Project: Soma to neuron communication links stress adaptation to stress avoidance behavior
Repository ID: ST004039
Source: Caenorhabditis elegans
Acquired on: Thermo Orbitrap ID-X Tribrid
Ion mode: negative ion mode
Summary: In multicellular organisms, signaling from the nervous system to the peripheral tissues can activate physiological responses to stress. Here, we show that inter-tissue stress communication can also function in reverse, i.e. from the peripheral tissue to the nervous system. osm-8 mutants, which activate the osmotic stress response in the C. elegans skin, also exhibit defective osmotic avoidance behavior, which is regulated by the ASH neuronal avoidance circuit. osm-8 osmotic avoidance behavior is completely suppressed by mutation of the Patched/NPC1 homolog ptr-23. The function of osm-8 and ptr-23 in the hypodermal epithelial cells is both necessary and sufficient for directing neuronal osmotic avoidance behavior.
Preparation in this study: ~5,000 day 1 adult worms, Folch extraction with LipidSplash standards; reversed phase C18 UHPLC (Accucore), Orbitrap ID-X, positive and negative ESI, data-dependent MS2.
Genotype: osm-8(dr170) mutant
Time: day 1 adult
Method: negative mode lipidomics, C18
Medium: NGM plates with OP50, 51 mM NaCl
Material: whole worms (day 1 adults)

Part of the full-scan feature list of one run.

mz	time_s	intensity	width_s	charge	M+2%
379.2466	154	3.6e4	20	-	-
393.1763	154	3.5e4	40	-	-
295.2278	156	2.2e5	37	-	-
501.0742	156	1.3e5	23	-	-
690.3982	156	3.9e4	15	-	-
499.2910	156	3.8e4	67	-	-
430.3535	157	1.0e5	12	-	-
620.3563	157	7.2e4	8	-	-
603.3018	157	3.8e4	29	-	-
533.3333	157	3.5e4	9	-	-
273.1859	159	1.9e5	15	1	-
591.3386	159	4.2e4	27	-	-
582.0807	159	4.0e4	17	-	-
416.2367	159	3.8e4	12	-	-
429.2855	160	4.3e4	98	-	-
321.1917	160	3.7e4	24	-	-
676.3825	162	7.9e4	14	-	-
323.2590	162	3.9e4	23	-	-
381.2635	162	3.5e4	21	-	-
504.2728	163	1.3e5	9	-	-
318.2204	163	8.9e4	12	-	-
453.3582	163	3.8e4	27	-	-
404.2804	165	1.7e5	12	-	-
282.2440	165	1.4e5	11	-	-
328.2492	165	8.7e4	15	-	-
457.3168	165	3.4e4	70	-	-
720.4091	166	9.6e4	15	1	-
405.2838	166	7.7e4	6	-	-
439.1097	166	6.2e4	9	-	-
300.2544	166	5.6e4	11	-	-
589.3228	166	4.3e4	55	-	-
546.2811	168	9.2e4	8	-	-
301.1601	168	8.8e4	11	-	-
383.2225	168	8.2e4	17	-	-
513.3324	168	6.1e4	6	-	-
341.1236	168	5.4e4	72	-	-
499.3275	168	4.8e4	70	-	-
399.3113	168	4.2e4	18	-	-
257.0665	168	3.6e4	11	-	-
734.4239	168	3.5e4	8	-	-
